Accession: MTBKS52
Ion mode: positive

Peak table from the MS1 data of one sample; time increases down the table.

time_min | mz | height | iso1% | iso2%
17.43 | 556.574 | 2.3e1 | - | -
17.44 | 549.510 | 4.5e1 | - | -
17.44 | 573.495 | 3.9e1 | - | -
17.44 | 399.305 | 2.6e1 | - | -
17.44 | 419.314 | 2.0e1 | - | -
17.44 | 505.445 | 1.8e1 | - | -
17.44 | 844.646 | 1.5e1 | - | -
17.44 | 393.295 | 1.4e1 | - | -
17.45 | 577.536 | 5.6e1 | - | -
17.45 | 546.491 | 3.4e1 | - | -
17.45 | 443.344 | 2.7e1 | - | -
17.45 | 682.629 | 5.3e1 | - | -
17.45 | 611.605 | 4.4e1 | - | -
17.45 | 521.471 | 3.4e1 | - | -
17.45 | 684.180 | 3.3e1 | - | -
17.45 | 730.686 | 3.3e1 | - | -
17.45 | 736.716 | 3.2e1 | - | -
17.45 | 493.452 | 2.2e1 | - | -
17.45 | 513.399 | 2.0e1 | - | -
17.45 | 516.443 | 1.9e1 | - | -
17.45 | 421.343 | 1.6e1 | - | -
17.46 | 575.524 | 5.2e1 | - | -
17.46 | 670.616 | 5.1e1 | - | -
17.46 | 698.203 | 2.9e1 | - | -
17.46 | 597.496 | 2.7e1 | - | -
17.46 | 746.739 | 2.3e1 | - | -
17.46 | 479.430 | 2.1e1 | - | -
17.46 | 341.264 | 1.9e1 | - | -
17.46 | 489.407 | 1.8e1 | - | -
17.46 | 515.435 | 1.6e1 | - | -
17.47 | 642.579 | 5.2e1 | - | -
17.47 | 313.240 | 3.2e1 | - | -
17.47 | 487.356 | 2.9e1 | - | -
17.47 | 621.424 | 2.5e1 | - | -
17.47 | 761.539 | 1.4e1 | - | -
17.48 | 541.535 | 2.8e1 | - | -
17.49 | 651.641 | 4.8e1 | - | -
17.49 | 586.523 | 4.4e1 | - | -
17.49 | 813.488 | 4.3e1 | - | -
17.49 | 537.509 | 3.7e1 | - | -
17.49 | 687.634 | 3.5e1 | - | -
17.49 | 767.517 | 2.2e1 | - | -
17.50 | 628.577 | 4.2e1 | - | -
17.50 | 559.488 | 3.6e1 | - | -
17.50 | 102.092 | 2.4e1 | - | -
17.50 | 503.429 | 2.1e1 | - | -
17.50 | 581.560 | 4.7e1 | - | -
17.50 | 522.487 | 4.6e1 | - | -
17.50 | 712.626 | 3.9e1 | - | -
17.50 | 748.715 | 3.2e1 | - | -
17.51 | 698.635 | 4.5e1 | - | -
17.51 | 722.671 | 4.4e1 | - | -
17.51 | 508.477 | 3.9e1 | - | -
17.51 | 217.106 | 2.9e1 | - | -
17.51 | 528.530 | 2.6e1 | - | -
17.51 | 527.528 | 2.2e1 | - | -
17.51 | 339.343 | 2.1e1 | - | -
17.51 | 491.437 | 1.6e1 | - | -
17.52 | 581.572 | 5.7e1 | - | -
17.52 | 401.293 | 4.4e1 | - | -
17.52 | 718.694 | 3.5e1 | - | -
17.52 | 709.627 | 2.2e1 | - | -
17.53 | 536.511 | 5.4e1 | - | -
17.53 | 553.539 | 5.4e1 | - | -
17.53 | 589.528 | 5.4e1 | - | -
17.53 | 656.589 | 5.4e1 | - | -
17.53 | 357.257 | 4.4e1 | - | -
17.53 | 547.482 | 4.3e1 | - | -
17.53 | 716.684 | 4.1e1 | - | -
17.53 | 371.276 | 2.8e1 | - | -
17.53 | 441.316 | 2.3e1 | - | -
17.53 | 757.673 | 2.2e1 | - | -
17.53 | 459.338 | 1.5e1 | - | -
17.54 | 560.503 | 5.6e1 | - | -
17.54 | 661.472 | 5.5e1 | - | -
17.54 | 601.526 | 5.4e1 | - | -
17.54 | 589.543 | 4.4e1 | - | -
17.54 | 669.599 | 4.2e1 | - | -
17.54 | 765.515 | 2.9e1 | - | -
17.54 | 129.984 | 2.6e1 | - | -
17.54 | 544.476 | 2.5e1 | - | -
17.54 | 733.711 | 2.3e1 | - | -
17.54 | 494.457 | 2.1e1 | - | -
17.54 | 770.690 | 1.8e1 | - | -
17.55 | 675.623 | 4.4e1 | - | -
17.55 | 112.089 | 2.8e1 | - | -
17.55 | 511.499 | 2.1e1 | - | -
17.56 | 575.516 | 4.6e1 | - | -
17.56 | 539.523 | 4.0e1 | - | -
17.56 | 573.510 | 3.8e1 | - | -
17.56 | 555.547 | 3.1e1 | - | -
17.56 | 709.513 | 3.0e1 | - | -
17.56 | 713.655 | 2.7e1 | - | -
17.56 | 549.507 | 4.0e1 | - | -
17.56 | 627.547 | 3.9e1 | - | -
17.56 | 523.491 | 3.7e1 | - | -
17.56 | 415.289 | 2.0e1 | - | -
17.56 | 707.483 | 1.8e1 | - | -
17.56 | 407.327 | 1.3e1 | - | -
17.57 | 567.558 | 4.3e1 | - | -
17.57 | 526.518 | 4.0e1 | - | -
17.57 | 558.490 | 2.4e1 | - | -
17.57 | 478.421 | 1.7e1 | - | -
17.57 | 649.466 | 1.7e1 | - | -
17.58 | 102.128 | 4.8e1 | - | -
17.58 | 524.514 | 4.7e1 | - | -
17.58 | 522.497 | 4.5e1 | - | -
17.58 | 217.109 | 2.6e1 | - | -
17.58 | 754.697 | 2.1e1 | - | -
17.58 | 473.333 | 1.9e1 | - | -
17.59 | 399.306 | 2.8e1 | - | -
17.59 | 528.532 | 2.5e1 | - | -
17.59 | 476.421 | 1.5e1 | - | -
17.60 | 670.602 | 5.0e1 | - | -
17.60 | 685.621 | 4.4e1 | - | -
17.60 | 145.985 | 3.5e1 | - | -
17.60 | 443.323 | 3.3e1 | - | -
17.60 | 445.307 | 3.1e1 | - | -
17.60 | 625.517 | 2.5e1 | - | -
17.60 | 752.499 | 2.4e1 | - | -
17.60 | 135.002 | 1.4e1 | - | -
17.61 | 663.636 | 5.0e1 | - | -
17.61 | 357.260 | 3.7e1 | - | -
17.61 | 693.678 | 3.2e1 | - | -
17.61 | 702.654 | 5.7e1 | - | -
17.61 | 508.472 | 2.7e1 | - | -
17.61 | 489.337 | 2.1e1 | - | -
17.61 | 533.361 | 1.8e1 | - | -
17.62 | 601.522 | 5.1e1 | - | -
17.62 | 541.536 | 2.5e1 | - | -
17.62 | 273.160 | 2.2e1 | - | -
17.63 | 717.647 | 3.9e1 | - | -
17.63 | 732.687 | 3.8e1 | - | -
17.63 | 681.602 | 3.2e1 | - | -
17.63 | 507.451 | 2.1e1 | - | -
17.63 | 742.477 | 2.1e1 | - | -
17.64 | 640.611 | 5.7e1 | - | -
17.64 | 704.680 | 4.7e1 | - | -
17.64 | 710.673 | 4.7e1 | - | -
17.64 | 158.965 | 4.7e1 | - | -
17.64 | 533.472 | 3.1e1 | - | -
17.64 | 733.551 | 2.6e1 | - | -
17.65 | 581.570 | 5.7e1 | - | -
17.65 | 682.636 | 5.3e1 | - | -
17.65 | 730.684 | 4.5e1 | - | -
17.65 | 496.465 | 3.4e1 | - | -
17.65 | 570.588 | 3.1e1 | - | -
17.66 | 563.516 | 5.3e1 | - | -
17.66 | 574.520 | 5.3e1 | - | -
17.66 | 722.701 | 4.4e1 | - | -
17.66 | 533.466 | 3.4e1 | - | -
17.66 | 762.724 | 2.5e1 | - | -
17.67 | 628.563 | 4.6e1 | - | -
17.67 | 561.503 | 4.4e1 | - | -
17.67 | 129.989 | 3.2e1 | - | -
17.67 | 413.274 | 3.0e1 | - | -
17.67 | 514.528 | 2.0e1 | - | -
17.67 | 686.443 | 1.9e1 | - | -
17.67 | 484.381 | 1.6e1 | - | -
17.67 | 265.963 | 5.2e1 | - | -
17.67 | 673.629 | 4.5e1 | - | -
17.67 | 641.565 | 4.4e1 | - | -
17.67 | 511.491 | 2.6e1 | - | -
17.67 | 750.702 | 2.5e1 | - | -
17.68 | 670.603 | 4.6e1 | - | -
17.68 | 694.486 | 4.3e1 | - | -
17.68 | 530.452 | 1.8e1 | - | -
17.68 | 366.313 | 1.8e1 | - | -
17.69 | 690.672 | 5.4e1 | - | -
17.69 | 615.541 | 4.6e1 | - | -
17.69 | 625.634 | 4.1e1 | - | -
17.69 | 547.492 | 4.1e1 | - | -
17.69 | 716.697 | 3.8e1 | - | -
17.69 | 712.654 | 3.5e1 | - | -
17.69 | 543.462 | 2.6e1 | - | -
17.70 | 549.508 | 5.3e1 | - | -
17.70 | 627.556 | 4.0e1 | - | -
17.70 | 719.540 | 3.6e1 | - | -
17.70 | 556.576 | 2.7e1 | - | -
17.71 | 686.639 | 5.3e1 | - | -
17.71 | 708.678 | 4.4e1 | - | -
17.71 | 525.509 | 3.3e1 | - | -
17.72 | 601.537 | 5.3e1 | - | -
17.72 | 575.516 | 5.0e1 | - | -
17.72 | 598.607 | 4.3e1 | - | -
17.72 | 385.295 | 3.1e1 | - | -
17.72 | 556.563 | 3.1e1 | - | -
17.72 | 754.715 | 1.7e1 | - | -
17.73 | 615.550 | 5.7e1 | - | -
17.73 | 551.524 | 5.5e1 | - | -
17.73 | 587.514 | 4.8e1 | - | -
17.73 | 613.527 | 4.5e1 | - | -
17.73 | 535.487 | 4.1e1 | - | -
17.73 | 708.495 | 3.7e1 | - | -
17.73 | 559.484 | 3.6e1 | - | -
17.74 | 659.614 | 5.6e1 | - | -
17.74 | 657.590 | 5.1e1 | - | -
17.74 | 685.612 | 3.9e1 | - | -
17.74 | 515.425 | 1.6e1 | - | -
17.75 | 524.510 | 4.8e1 | - | -
17.75 | 537.496 | 4.1e1 | - | -
17.75 | 541.550 | 3.1e1 | - | -
17.75 | 380.339 | 2.6e1 | - | -
17.75 | 492.443 | 2.4e1 | - | -
17.75 | 413.271 | 2.4e1 | - | -
17.75 | 493.445 | 2.4e1 | - | -
17.75 | 742.499 | 1.5e1 | - | -
17.76 | 643.572 | 5.3e1 | - | -
17.76 | 548.498 | 4.8e1 | - | -
17.76 | 573.494 | 4.1e1 | - | -
17.76 | 494.461 | 2.8e1 | - | -
17.76 | 518.464 | 2.1e1 | - | -
17.76 | 527.429 | 2.0e1 | - | -
17.77 | 586.511 | 4.1e1 | - | -
17.77 | 401.282 | 4.1e1 | - | -
17.77 | 545.470 | 3.3e1 | - | -
17.77 | 597.596 | 3.1e1 | - | -
17.77 | 517.427 | 3.0e1 | - | -
17.77 | 217.105 | 2.9e1 | - | -
17.77 | 445.308 | 2.6e1 | - | -
17.77 | 512.408 | 1.7e1 | - | -
17.77 | 331.205 | 1.5e1 | - | -
17.78 | 546.491 | 4.1e1 | - | -
17.78 | 522.491 | 4.1e1 | - | -
17.78 | 497.472 | 2.4e1 | - | -
17.78 | 536.498 | 5.5e1 | - | -
17.78 | 581.562 | 5.0e1 | - | -
17.78 | 615.541 | 5.0e1 | - | -
17.78 | 523.485 | 3.6e1 | - | -
17.78 | 679.595 | 3.5e1 | - | -
17.78 | 531.450 | 2.8e1 | - | -
17.78 | 597.483 | 2.7e1 | - | -
17.80 | 484.832 | 4.3e1 | - | -
17.83 | 240.889 | 4.4e1 | - | -
17.83 | 108.962 | 3.2e1 | - | -
17.83 | 419.798 | 3.1e1 | - | -
17.83 | 520.720 | 3.7e1 | - | -
17.83 | 592.637 | 3.3e1 | - | -
17.84 | 142.966 | 3.2e1 | - | -
17.85 | 446.716 | 2.4e1 | - | -
17.85 | 575.657 | 1.1e1 | - | -
17.86 | 124.958 | 3.1e1 | - | -
17.87 | 171.996 | 4.5e1 | - | -
17.87 | 126.964 | 3.4e1 | - | -
17.88 | 370.830 | 3.4e1 | - | -
17.88 | 476.714 | 1.6e1 | - | -
17.88 | 493.695 | 1.3e1 | - | -
17.89 | 355.841 | 1.7e1 | - | -
17.89 | 139.926 | 1.7e1 | - | -
17.89 | 339.822 | 1.5e1 | - | -
17.89 | 313.814 | 5.7e1 | - | -
17.89 | 174.954 | 4.7e1 | - | -
17.89 | 133.928 | 2.8e1 | - | -
17.89 | 148.938 | 1.8e1 | - | -
17.90 | 358.808 | 4.3e1 | - | -
17.90 | 174.959 | 3.7e1 | - | -
17.90 | 273.883 | 2.1e1 | - | -
17.91 | 434.720 | 2.4e1 | - | -
17.91 | 117.962 | 1.5e1 | - | -
17.91 | 443.736 | 1.1e1 | - | -
17.93 | 117.934 | 2.8e1 | - | -
17.93 | 426.757 | 9.1e0 | - | -
17.93 | 231.895 | 6.7e0 | - | -
17.94 | 137.984 | 4.1e1 | - | -
17.94 | 421.785 | 2.0e1 | - | -
17.94 | 141.000 | 1.6e1 | - | -
17.94 | 236.937 | 9.1e0 | - | -
17.94 | 158.002 | 3.6e1 | - | -
17.94 | 375.794 | 1.6e1 | - | -
17.94 | 109.019 | 1.4e1 | - | -
17.95 | 262.861 | 3.4e1 | - | -
17.95 | 425.788 | 1.9e1 | - | -
17.95 | 127.451 | 1.6e1 | - | -
17.96 | 156.967 | 4.6e1 | - | -
17.96 | 304.889 | 3.9e1 | - | -
17.96 | 300.895 | 1.9e1 | - | -
17.96 | 451.794 | 1.8e1 | - | -
17.96 | 170.985 | 9.1e0 | - | -
17.96 | 110.974 | 9.1e0 | - | -
17.97 | 145.931 | 4.9e1 | - | -
17.97 | 260.879 | 3.3e1 | - | -
17.97 | 494.811 | 3.0e1 | - | -
17.97 | 512.813 | 3.0e1 | - | -
17.97 | 137.990 | 2.4e1 | - | -
17.98 | 146.977 | 2.7e1 | - | -
17.98 | 109.023 | 1.9e1 | - | -
17.98 | 214.897 | 6.1e0 | - | -
17.99 | 110.521 | 3.3e1 | - | -
17.99 | 201.005 | 2.6e1 | - | -
17.99 | 136.456 | 1.8e1 | - | -
17.99 | 180.989 | 1.4e1 | - | -
17.99 | 270.890 | 3.4e1 | - | -
17.99 | 714.561 | 8.5e0 | - | -
18.00 | 406.785 | 2.2e1 | - | -
18.01 | 244.869 | 1.7e1 | - | -
18.01 | 127.967 | 1.4e1 | - | -
18.01 | 206.431 | 1.2e1 | - | -
18.01 | 122.967 | 1.0e1 | - | -
18.01 | 132.972 | 6.6e0 | - | -
18.02 | 480.716 | 2.7e1 | - | -
18.02 | 285.898 | 1.8e1 | - | -
18.02 | 291.861 | 1.5e1 | - | -
18.03 | 276.324 | 9.1e0 | - | -
18.03 | 246.372 | 7.1e0 | - | -
18.03 | 109.960 | 6.1e0 | - | -
18.04 | 117.935 | 3.0e1 | - | -
18.05 | 238.372 | 1.4e1 | - | -
18.05 | 151.949 | 1.2e1 | - | -
18.05 | 361.795 | 1.9e1 | - | -
18.05 | 131.931 | 1.9e1 | - | -
18.05 | 274.856 | 1.2e1 | - | -
18.05 | 129.949 | 1.2e1 | - | -
18.06 | 263.860 | 3.8e1 | - | -
18.06 | 115.967 | 3.7e1 | - | -
18.06 | 184.980 | 2.7e1 | - | -
18.06 | 597.638 | 1.8e1 | - | -
18.06 | 595.632 | 9.1e0 | - | -
18.07 | 131.970 | 2.1e1 | - | -
18.07 | 129.955 | 1.6e1 | - | -
18.07 | 420.789 | 1.1e1 | - | -
18.09 | 288.887 | 2.1e1 | - | -
18.09 | 144.983 | 1.9e1 | - | -
18.09 | 127.456 | 1.4e1 | - | -
18.09 | 264.871 | 1.0e1 | - | -
18.09 | 160.968 | 9.5e0 | - | -
18.09 | 148.980 | 6.1e0 | - | -
18.10 | 334.874 | 1.3e1 | - | -
18.10 | 152.989 | 9.9e0 | - | -
18.10 | 254.861 | 9.6e0 | - | -
18.10 | 254.903 | 7.6e0 | - | -
18.10 | 156.972 | 3.1e1 | - | -
18.10 | 247.878 | 1.9e1 | - | -
18.10 | 140.953 | 1.7e1 | - | -
18.11 | 217.861 | 1.5e1 | - | -
18.11 | 242.889 | 9.1e0 | - | -
18.11 | 105.958 | 7.1e0 | - | -
18.11 | 124.954 | 6.1e0 | - | -
18.12 | 318.794 | 2.9e1 | - | -
18.12 | 158.001 | 1.8e1 | - | -
18.12 | 165.451 | 6.1e0 | - | -
18.13 | 509.724 | 2.4e1 | - | -
18.13 | 406.809 | 1.6e1 | - | -
18.13 | 100.008 | 6.1e0 | - | -
18.14 | 304.889 | 3.7e1 | - | -
18.14 | 108.964 | 1.1e1 | - | -
18.14 | 151.951 | 9.1e0 | - | -
18.15 | 494.803 | 1.0e1 | - | -
18.15 | 127.969 | 9.1e0 | - | -
18.15 | 265.884 | 9.1e0 | - | -
18.16 | 242.883 | 1.3e1 | - | -
18.16 | 111.968 | 5.3e1 | - | -
18.16 | 276.895 | 2.6e1 | - | -
18.16 | 125.968 | 1.1e1 | - | -
18.18 | 244.869 | 3.1e1 | - | -
18.18 | 129.958 | 9.1e0 | - | -
18.19 | 136.459 | 7.1e0 | - | -
18.21 | 275.884 | 1.7e1 | - | -
18.21 | 300.897 | 1.3e1 | - | -
18.21 | 131.933 | 1.2e1 | - | -
18.21 | 230.874 | 1.3e1 | - | -
18.22 | 112.958 | 3.1e1 | - | -
18.22 | 276.900 | 2.6e1 | - | -
18.22 | 193.926 | 1.4e1 | - | -
18.22 | 267.905 | 6.1e0 | - | -
18.23 | 151.948 | 1.5e1 | - | -
18.24 | 260.882 | 2.5e1 | - | -
18.24 | 126.965 | 1.8e1 | - | -
18.24 | 163.946 | 7.1e0 | - | -
18.24 | 245.867 | 7.1e0 | - | -
18.25 | 217.858 | 1.1e1 | - | -
18.25 | 130.010 | 8.1e0 | - | -
18.26 | 480.726 | 1.7e1 | - | -
18.26 | 137.969 | 1.0e1 | - | -
18.27 | 363.788 | 4.2e1 | 28 | -
18.27 | 275.894 | 2.0e1 | - | -
18.27 | 108.963 | 1.0e1 | - | -
18.27 | 151.952 | 9.1e0 | - | -
18.27 | 185.921 | 6.8e0 | - | -
18.27 | 127.961 | 6.1e0 | - | -
18.27 | 100.508 | 1.7e1 | - | -
18.27 | 136.466 | 7.1e0 | - | -
18.28 | 218.872 | 1.3e1 | - | -
18.29 | 115.966 | 3.9e1 | - | -
18.29 | 259.884 | 2.9e1 | - | -
18.29 | 276.891 | 1.9e1 | - | -
18.29 | 102.013 | 8.1e0 | - | -
18.30 | 117.932 | 2.3e1 | - | -
18.31 | 263.865 | 3.5e1 | - | -
18.31 | 105.963 | 1.2e1 | - | -
18.32 | 275.889 | 1.4e1 | - | -
18.32 | 145.930 | 3.3e1 | - | -
18.32 | 102.016 | 1.3e1 | - | -
18.32 | 270.881 | 9.1e0 | - | -
18.32 | 144.976 | 8.1e0 | - | -
18.33 | 263.869 | 3.7e1 | - | -
18.33 | 453.773 | 1.3e1 | - | -
18.33 | 131.935 | 1.2e1 | - | -
18.33 | 102.098 | 7.0e0 | - | -
18.34 | 100.510 | 1.7e1 | - | -
18.34 | 480.718 | 1.3e1 | - | -
